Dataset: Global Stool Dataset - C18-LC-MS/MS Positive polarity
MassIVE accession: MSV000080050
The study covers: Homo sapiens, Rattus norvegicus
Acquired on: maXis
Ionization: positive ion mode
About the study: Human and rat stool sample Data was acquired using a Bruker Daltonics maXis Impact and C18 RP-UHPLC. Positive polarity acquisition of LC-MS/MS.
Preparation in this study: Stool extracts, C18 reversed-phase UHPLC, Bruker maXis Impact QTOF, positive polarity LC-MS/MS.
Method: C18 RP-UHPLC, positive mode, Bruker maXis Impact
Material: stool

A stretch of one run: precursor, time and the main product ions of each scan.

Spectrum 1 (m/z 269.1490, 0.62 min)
101.058 14
108.044 5
110.035 9
110.070 5
117.056 4
120.083 8
122.083 4
123.059 5
123.093 4
134.057 5
135.088 4
136.015 8
136.072 8
137.044 5
138.078 4
151.088 5
152.080 5
153.040 17
154.023 4
157.065 4
167.085 8
169.096 75
170.099 17
176.076 4
181.096 7
208.100 7
223.106 5
269.149 100

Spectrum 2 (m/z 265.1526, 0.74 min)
120.079 12
122.075 14
123.049 9
123.090 16
124.058 10
127.057 9
135.030 9
135.068 10
136.076 10
141.095 9
147.095 9
148.072 11
150.052 13
161.060 10
164.069 9
164.106 9
165.101 100
166.100 16
167.082 24
168.062 10
182.076 9
200.126 24
203.077 9
208.099 9
219.115 9
228.125 10
246.139 10
265.153 70

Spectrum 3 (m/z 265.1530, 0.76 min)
95.063 7
120.081 16
122.074 9
122.079 7
123.064 7
123.091 9
124.065 9
132.085 7
136.090 8
138.069 7
148.061 7
151.058 8
152.071 13
160.067 6
164.105 7
165.101 100
166.087 12
166.102 7
175.119 6
182.113 7
200.128 11
201.126 6
210.123 8
228.121 7
247.095 8
263.103 7
263.141 8
265.153 70

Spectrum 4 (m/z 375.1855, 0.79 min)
110.069 18
120.082 29
126.087 20
129.073 19
129.101 25
130.047 31
130.085 21
132.078 24
136.074 34
146.086 19
147.115 20
152.066 25
153.059 20
170.054 34
181.061 20
197.125 27
198.085 23
198.110 26
199.100 23
199.184 18
213.095 24
216.125 23
224.108 33
243.128 19
263.103 24
294.149 33
373.198 35
375.187 100

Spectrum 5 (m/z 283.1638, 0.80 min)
110.038 16
115.050 14
116.069 14
118.063 14
119.034 14
120.080 17
123.095 19
135.027 15
136.074 29
137.068 16
144.080 18
146.062 27
159.087 18
163.086 19
165.055 57
165.099 15
166.087 17
182.079 14
183.112 100
184.108 14
196.066 15
203.116 17
211.121 18
222.121 22
239.151 14
267.166 17
281.150 20
283.164 99

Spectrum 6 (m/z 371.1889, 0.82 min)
102.055 10
107.054 8
136.074 11
137.067 8
141.069 8
148.061 10
149.108 8
170.096 8
176.093 8
178.081 8
207.108 8
209.093 8
210.107 9
213.125 10
223.095 8
224.084 9
226.122 8
227.128 8
239.179 8
246.114 8
250.121 9
255.149 8
281.141 9
293.097 8
353.184 19
369.165 10
369.210 13
371.190 100

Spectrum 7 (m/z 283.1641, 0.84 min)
110.070 18
120.081 16
123.046 15
123.089 17
129.070 13
136.072 25
137.065 12
146.060 22
152.059 21
153.039 17
160.073 12
162.049 12
164.071 19
165.054 27
178.091 23
182.081 19
183.111 98
184.116 15
188.068 28
189.056 12
203.080 17
207.113 12
208.058 16
220.101 12
263.133 16
268.131 12
281.154 19
283.164 100

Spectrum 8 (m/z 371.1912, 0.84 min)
110.071 10
120.079 10
122.069 11
129.106 8
130.049 14
139.082 8
140.110 8
141.104 9
147.077 8
164.074 8
166.084 8
168.075 11
182.084 8
188.069 8
191.081 10
199.103 9
207.082 8
207.110 13
209.096 8
214.106 8
223.058 7
226.114 8
250.109 8
285.157 14
291.110 8
351.157 7
369.171 13
371.190 100

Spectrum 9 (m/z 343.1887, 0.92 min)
101.060 24
110.071 29
116.069 23
130.086 18
133.100 18
138.094 24
146.094 22
150.089 25
156.097 19
160.082 20
163.038 18
164.103 18
169.098 19
171.073 20
183.111 36
197.076 19
201.123 23
205.103 18
211.107 25
214.134 18
231.166 25
241.119 23
246.106 18
251.069 18
278.110 22
284.133 30
341.179 62
343.186 100

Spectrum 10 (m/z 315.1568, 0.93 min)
97.025 40
102.058 68
110.068 44
116.070 73
122.071 34
123.055 36
129.101 41
136.075 37
141.067 51
146.094 37
159.077 64
167.123 40
173.129 100
181.128 49
185.089 48
188.073 44
190.052 36
196.121 40
198.090 44
198.118 39
211.110 53
215.136 37
223.127 36
238.123 43
285.131 39
286.156 81
313.175 86
315.159 96

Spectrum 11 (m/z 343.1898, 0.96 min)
108.043 16
116.073 34
120.082 20
129.102 33
136.078 15
141.106 20
147.076 20
164.105 22
167.085 15
179.083 19
183.114 20
185.159 16
195.098 16
196.061 16
200.096 16
201.122 16
215.139 15
224.099 17
227.109 15
229.153 21
231.173 17
246.110 17
284.128 18
296.199 20
299.219 15
323.113 17
324.150 15
341.179 100

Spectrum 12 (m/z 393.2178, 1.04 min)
114.054 23
120.081 66
129.101 31
130.066 24
130.086 22
132.084 21
136.076 64
146.060 32
150.091 32
160.071 23
163.041 25
166.057 23
166.084 23
168.103 25
178.059 33
188.070 100
194.115 23
197.126 22
205.095 28
212.125 34
216.121 30
230.136 62
244.071 23
307.163 22
309.180 56
314.110 37
355.189 22
357.190 26

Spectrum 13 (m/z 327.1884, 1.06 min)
108.041 21
112.046 25
116.071 39
124.079 19
125.070 52
136.078 23
151.073 19
155.081 22
166.064 21
169.091 20
180.108 29
181.070 18
184.133 19
189.068 21
190.094 27
201.074 30
202.989 22
207.113 20
215.081 18
217.114 24
225.123 23
234.139 19
254.075 18
280.160 19
312.097 22
325.128 21
325.174 32
327.190 100

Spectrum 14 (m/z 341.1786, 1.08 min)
110.069 15
116.072 15
121.080 15
139.046 15
153.051 12
156.072 21
163.069 16
166.090 12
176.069 15
182.009 13
189.062 18
190.089 14
195.115 14
207.112 14
211.131 13
214.098 14
214.128 13
223.111 12
229.153 14
241.114 23
250.124 13
255.151 21
269.140 13
297.167 15
304.124 15
306.194 14
310.137 12
341.182 100

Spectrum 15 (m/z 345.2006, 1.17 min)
116.069 35
118.088 28
129.105 49
139.084 26
147.107 23
154.051 26
167.081 61
168.080 36
168.103 24
170.053 31
183.114 35
185.082 34
200.137 25
201.124 34
202.139 23
206.079 25
223.149 27
229.154 29
238.104 27
270.111 23
274.115 30
283.079 25
284.129 42
285.136 100
286.144 27
302.127 25
317.139 23
343.187 59

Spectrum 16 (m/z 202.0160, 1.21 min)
89.044 7
91.056 6
103.052 5
105.074 7
110.061 5
115.054 32
117.059 26
118.065 87
128.055 6
130.066 21
132.081 32
135.106 5
141.055 6
142.065 22
143.073 57
143.113 5
144.080 41
146.060 100
155.063 5
158.084 6
159.091 19
160.075 7
160.989 14
163.035 5
170.058 17
170.985 5
178.998 11
188.071 15

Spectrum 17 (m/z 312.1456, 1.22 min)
95.060 23
101.060 30
107.073 19
110.068 27
120.079 18
122.032 19
133.061 23
141.102 18
156.083 20
160.989 23
163.042 20
170.125 23
170.986 20
177.056 19
184.005 18
193.098 26
195.066 100
195.103 18
196.068 18
200.126 18
202.018 19
211.107 53
218.079 18
231.029 20
240.139 18
250.119 21
251.108 20
274.108 25

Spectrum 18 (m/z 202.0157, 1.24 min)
80.955 7
96.972 10
103.054 12
109.058 7
113.965 9
114.062 8
115.033 9
115.055 48
116.065 11
117.059 16
118.065 100
130.064 18
131.073 8
132.080 15
133.082 6
142.065 25
143.072 57
144.079 20
145.974 7
146.059 71
146.149 7
159.093 12
160.989 23
170.059 14
170.987 19
177.038 9
178.996 9
188.066 14

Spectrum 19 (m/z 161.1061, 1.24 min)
57.975 2
60.899 2
74.909 2
81.103 2
91.056 6
97.967 3
102.043 2
103.053 5
115.054 27
116.056 5
117.067 12
118.068 4
126.044 4
127.001 3
127.054 11
128.052 5
128.083 2
129.054 3
130.061 2
132.083 3
140.049 2
142.063 9
143.072 52
144.025 2
144.080 100
145.084 13
155.061 10
156.062 2

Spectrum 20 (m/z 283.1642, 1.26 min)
101.060 3
111.091 4
120.078 4
123.045 4
136.073 4
136.927 3
137.106 3
154.072 3
156.075 5
162.116 4
164.074 4
165.055 18
165.100 9
166.092 3
174.092 3
180.103 3
181.100 3
182.088 3
183.112 64
184.115 12
190.093 3
192.064 3
192.103 5
205.101 3
222.118 3
265.128 3
266.116 3
283.164 100

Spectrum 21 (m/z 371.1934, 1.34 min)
120.080 5
124.078 5
129.097 7
136.074 5
144.078 12
152.064 5
166.084 5
174.081 5
184.111 4
187.109 5
187.828 7
192.075 5
192.094 6
196.095 5
199.177 5
206.086 5
209.136 5
210.114 6
214.124 5
224.096 5
226.116 6
237.120 5
253.160 5
269.117 5
311.169 6
353.178 9
369.172 5
371.193 100

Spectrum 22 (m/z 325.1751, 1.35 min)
120.081 84
125.069 31
126.055 15
129.100 29
136.076 29
138.091 21
144.080 81
147.044 18
162.010 16
164.105 19
165.050 19
166.088 17
167.087 15
169.129 23
175.117 15
189.104 20
202.089 16
207.111 99
208.117 16
225.124 37
242.096 16
262.063 19
267.083 16
305.158 17
306.124 16
307.121 16
323.159 22
325.173 100

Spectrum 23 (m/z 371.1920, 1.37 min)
126.056 6
129.100 9
130.085 7
136.072 6
141.103 6
144.079 7
146.095 6
152.144 6
164.072 7
187.108 7
192.105 8
199.184 7
208.093 7
208.127 6
217.082 6
225.116 6
227.081 10
237.119 6
256.073 6
271.143 10
285.153 6
293.114 6
298.177 7
311.172 10
325.186 6
353.184 8
369.199 7
371.191 100

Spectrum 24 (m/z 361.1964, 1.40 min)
112.039 7
126.092 13
128.104 8
129.101 10
136.070 9
144.078 13
146.095 10
150.054 8
150.092 16
164.107 16
166.123 10
168.101 9
180.075 7
182.118 11
184.095 11
186.112 21
187.111 7
200.127 100
201.132 15
202.130 7
203.103 9
207.109 8
212.092 7
218.136 12
226.092 10
263.176 8
307.163 19
309.177 23

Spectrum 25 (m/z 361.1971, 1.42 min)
114.058 10
126.054 12
129.102 14
135.081 11
140.067 11
144.079 16
150.088 32
152.107 11
156.098 10
164.106 38
166.122 15
174.116 11
181.098 17
182.118 15
186.112 29
189.119 9
192.076 10
196.096 11
199.184 18
200.127 100
201.081 10
210.115 10
218.136 22
229.130 14
231.126 10
307.167 13
309.178 29
359.187 20

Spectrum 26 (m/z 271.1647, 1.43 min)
95.057 30
103.055 40
109.083 36
110.063 61
122.060 53
126.089 45
129.104 32
136.076 100
137.062 31
144.100 30
152.070 62
153.061 31
154.088 50
156.096 30
163.053 42
167.042 33
170.977 42
172.067 52
179.055 35
184.010 33
185.109 38
186.151 35
199.060 35
201.076 31
213.007 36
229.054 36
234.079 39
254.151 38

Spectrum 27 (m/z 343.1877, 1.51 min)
120.081 17
130.084 16
138.098 20
141.067 15
141.101 16
144.081 40
145.085 14
146.092 13
155.116 16
179.080 15
181.085 16
185.097 13
192.097 17
197.105 13
198.110 17
199.179 15
200.139 21
201.116 14
203.109 15
213.129 13
220.093 15
229.118 13
229.150 17
243.143 16
247.124 14
325.173 14
341.175 20
343.188 100

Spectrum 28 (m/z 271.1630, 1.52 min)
96.064 11
109.031 11
118.058 18
119.046 12
120.078 20
126.092 11
129.100 17
130.064 14
136.075 26
139.083 15
144.078 18
152.071 26
154.086 18
155.083 12
156.095 18
159.105 15
173.075 14
186.098 16
190.054 14
202.898 11
206.116 17
208.090 11
209.119 12
225.080 12
239.154 12
253.139 14
269.146 14
271.164 100

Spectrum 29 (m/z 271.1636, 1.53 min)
98.099 25
101.062 25
105.070 27
110.072 31
111.059 18
119.055 16
120.080 19
129.100 17
132.077 23
136.072 22
137.066 24
139.084 24
140.069 19
152.070 27
152.096 17
153.039 17
162.083 16
166.082 25
172.115 28
176.067 33
178.110 22
180.102 24
223.137 27
227.091 17
242.012 22
252.135 24
269.150 21
271.163 100

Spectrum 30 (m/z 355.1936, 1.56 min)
106.055 12
110.055 15
110.069 16
120.079 23
129.102 15
136.075 37
143.119 15
144.082 23
152.105 12
162.095 17
169.132 13
184.101 17
194.022 15
196.018 13
197.124 20
198.069 13
211.075 15
213.092 13
225.124 15
226.008 15
236.131 15
237.126 20
250.088 13
268.060 13
293.156 15
337.173 19
353.174 21
355.196 100

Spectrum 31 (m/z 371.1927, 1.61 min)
97.045 5
112.085 5
129.102 10
138.059 7
143.078 6
145.103 5
150.095 6
180.101 10
197.162 10
199.182 5
208.102 9
211.113 5
212.105 5
221.126 6
223.140 5
224.163 5
270.078 6
270.129 5
283.135 5
285.144 5
286.116 7
305.033 5
311.164 5
329.178 5
335.170 5
353.182 7
369.193 6
371.192 100

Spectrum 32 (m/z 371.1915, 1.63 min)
129.099 12
133.065 5
136.077 6
139.034 6
150.085 5
176.075 7
184.096 5
187.102 7
188.107 5
199.177 6
211.110 5
219.085 5
222.126 6
232.094 6
234.120 5
238.106 5
241.123 5
246.076 4
246.109 5
253.128 5
255.011 5
256.106 6
270.146 5
325.183 6
335.171 5
353.179 11
369.219 5
371.192 100

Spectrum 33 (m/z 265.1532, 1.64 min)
91.057 11
97.969 12
103.054 28
105.072 12
113.964 11
115.058 13
116.070 13
117.056 15
118.061 15
120.081 100
121.085 15
136.076 18
146.083 12
147.062 11
148.071 12
148.110 13
151.069 11
152.013 10
152.069 12
174.058 10
178.087 14
202.113 18
219.149 14
221.129 16
230.127 10
231.076 16
245.018 11
250.074 12

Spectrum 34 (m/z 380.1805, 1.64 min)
110.072 20
113.076 20
116.071 25
120.080 100
129.100 24
136.075 44
165.051 27
171.082 22
189.093 23
202.085 21
203.043 22
207.117 28
213.127 20
214.110 28
217.102 27
219.147 20
220.146 26
229.089 21
235.111 24
242.085 30
242.995 21
259.111 26
267.107 21
270.117 29
281.114 31
291.172 23
378.122 47
378.197 28

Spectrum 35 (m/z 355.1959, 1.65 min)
111.042 21
112.076 15
120.087 16
133.068 20
136.074 21
139.088 19
148.077 15
154.048 15
156.105 22
166.088 27
175.081 20
191.069 15
197.136 19
198.127 18
208.132 15
211.120 17
212.115 20
215.137 18
227.133 18
234.134 15
236.128 24
267.087 15
277.152 16
295.178 22
297.154 17
308.148 15
327.153 15
355.196 100

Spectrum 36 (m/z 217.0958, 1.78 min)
73.906 5
103.054 5
109.068 5
110.062 5
115.054 5
115.080 6
117.057 5
117.070 13
126.040 5
126.084 5
130.068 5
132.043 6
133.050 5
134.932 5
143.071 23
144.054 10
144.080 100
145.079 19
146.058 6
146.103 5
147.032 5
155.064 11
173.081 10
174.078 6
177.916 6
189.114 5
198.013 5
204.068 5

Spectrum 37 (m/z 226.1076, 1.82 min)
94.062 17
101.061 15
112.074 15
118.967 17
120.004 19
126.054 100
127.052 17
130.034 18
134.953 15
136.077 20
139.034 17
146.106 15
147.041 19
148.047 16
150.071 20
151.083 15
156.082 21
160.072 22
165.080 15
168.087 15
169.983 17
172.084 17
178.997 16
181.032 21
183.093 28
203.108 15
210.073 19
210.108 23

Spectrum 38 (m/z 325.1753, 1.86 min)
101.059 18
108.042 24
110.071 20
110.093 24
116.069 24
120.079 20
144.078 30
150.094 17
161.057 16
164.017 14
164.071 17
165.107 19
168.088 17
170.066 16
178.050 14
185.164 19
187.069 15
189.103 22
190.081 19
194.125 16
207.112 94
220.117 26
224.038 14
225.122 16
228.130 16
267.214 14
281.131 21
325.173 100

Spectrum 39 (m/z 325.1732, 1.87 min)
107.062 24
120.077 24
129.098 26
136.076 21
136.109 18
137.057 24
144.081 22
150.098 17
152.140 17
164.085 22
164.109 21
168.047 18
176.062 16
180.107 20
185.161 18
189.100 30
192.111 27
207.113 100
208.110 24
210.111 25
211.117 17
219.122 21
220.123 30
224.093 19
225.125 41
249.098 17
264.141 21
325.174 71

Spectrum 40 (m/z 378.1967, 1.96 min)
110.070 17
116.070 22
119.046 17
136.076 100
150.051 14
175.071 17
185.079 16
189.101 17
194.080 22
196.060 16
197.029 13
199.021 14
213.136 14
214.087 13
214.126 18
216.076 15
220.088 14
223.155 13
235.139 30
245.123 18
248.081 14
276.145 17
279.094 15
279.122 18
285.102 13
332.146 15
376.184 15
378.195 28

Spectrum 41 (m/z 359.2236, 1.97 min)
110.102 29
116.070 40
129.065 44
129.100 25
136.076 27
151.095 30
152.107 40
154.082 27
157.094 28
166.063 27
169.132 37
181.097 32
182.126 32
183.110 25
196.097 27
196.145 100
197.126 57
198.130 25
200.130 75
214.155 55
215.140 48
215.163 26
224.143 27
241.104 32
257.137 25
262.111 25
269.112 29
311.130 24

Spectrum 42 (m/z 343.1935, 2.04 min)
99.054 25
126.057 19
128.070 23
129.103 24
138.089 18
141.101 47
149.099 29
153.096 17
155.114 26
156.077 33
162.099 24
171.110 18
178.072 26
179.013 20
179.115 18
192.056 19
196.110 24
197.129 25
200.132 46
201.121 24
205.130 19
216.092 25
226.148 18
279.145 22
324.181 19
325.164 23
341.180 58
343.193 100

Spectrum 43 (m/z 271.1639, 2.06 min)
110.069 13
124.072 8
125.084 10
126.090 12
128.147 8
136.073 14
138.025 14
146.987 9
153.903 9
154.086 20
156.079 9
161.110 10
167.093 12
169.083 9
171.111 23
183.048 9
183.112 11
184.947 9
187.107 9
191.984 9
202.058 8
205.036 9
209.096 9
213.111 9
215.082 9
217.026 9
230.071 8
271.165 100

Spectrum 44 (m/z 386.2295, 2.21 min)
109.998 18
110.069 32
113.075 19
129.101 27
136.077 32
143.117 23
148.078 20
154.090 18
156.076 35
158.099 19
168.088 19
199.095 18
210.085 20
215.135 17
221.096 21
224.127 21
225.080 21
228.120 24
231.153 18
255.125 36
265.109 20
286.803 18
340.220 44
342.232 19
367.142 19
371.133 18
384.176 17
386.229 100

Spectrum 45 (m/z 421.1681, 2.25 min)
110.074 24
120.079 17
129.100 19
136.073 18
142.045 15
148.066 17
150.092 14
166.087 24
171.113 14
173.125 13
188.076 30
189.006 19
197.079 16
226.104 14
231.093 20
232.117 14
241.132 13
250.988 16
258.133 18
260.049 15
279.108 14
301.115 14
347.124 14
355.196 14
361.144 19
419.170 16
419.196 24
421.169 100

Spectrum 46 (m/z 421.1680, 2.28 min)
120.079 19
125.017 13
131.052 15
136.074 16
148.066 14
148.991 15
150.055 19
153.066 12
156.145 15
164.111 14
166.086 14
173.126 36
194.104 16
207.113 18
218.112 14
222.128 14
255.132 12
256.074 13
258.131 24
273.115 13
324.164 16
337.183 12
358.184 15
361.143 13
362.168 12
403.158 32
404.155 19
421.169 100

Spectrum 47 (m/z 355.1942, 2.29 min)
102.055 22
103.058 20
108.044 29
110.072 32
116.067 33
129.065 22
129.101 29
155.079 22
164.106 20
169.127 18
180.097 20
185.063 20
197.128 29
198.130 21
199.028 38
214.158 19
215.139 33
224.113 20
254.137 19
265.122 19
273.113 24
279.127 18
293.137 24
293.151 29
303.151 18
323.165 21
353.140 19
355.197 100

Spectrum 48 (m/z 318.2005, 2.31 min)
102.059 16
105.072 15
110.074 15
114.086 18
116.069 40
120.084 20
126.091 20
129.101 19
136.077 16
137.080 19
147.084 16
159.111 100
160.068 16
173.129 27
174.128 14
184.046 16
188.065 21
189.095 14
190.081 15
204.072 16
204.103 16
222.093 20
230.045 18
255.119 18
288.202 19
299.099 20
316.115 15
316.157 21

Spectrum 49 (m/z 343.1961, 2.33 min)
116.071 11
120.079 16
127.083 13
141.099 18
150.089 10
151.080 12
152.068 19
154.082 12
156.108 13
167.158 11
181.104 10
184.101 10
185.095 11
195.107 13
197.100 11
198.026 12
198.112 14
199.038 12
200.136 11
201.122 10
207.116 11
208.103 13
210.093 13
226.111 12
238.144 11
271.141 12
341.187 24
343.196 100

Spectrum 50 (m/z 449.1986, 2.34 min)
116.070 18
129.102 20
130.088 20
136.078 32
138.055 22
158.088 17
164.110 23
170.054 15
170.077 18
176.100 17
183.115 17
187.085 19
193.098 15
197.124 16
200.131 22
203.073 16
204.103 18
212.110 19
221.129 15
224.106 16
235.010 18
241.117 16
247.091 16
314.143 16
319.158 20
337.085 17
388.117 16
449.198 100

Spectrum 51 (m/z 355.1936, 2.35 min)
104.056 15
110.075 14
116.075 15
120.081 13
129.065 15
136.071 10
137.072 13
139.038 11
140.072 11
165.057 12
170.110 11
174.088 11
180.067 10
190.094 11
192.103 13
195.110 18
196.143 15
197.128 12
215.139 17
223.087 11
237.118 19
256.106 15
258.144 11
268.112 11
298.131 11
320.187 11
338.148 14
355.195 100
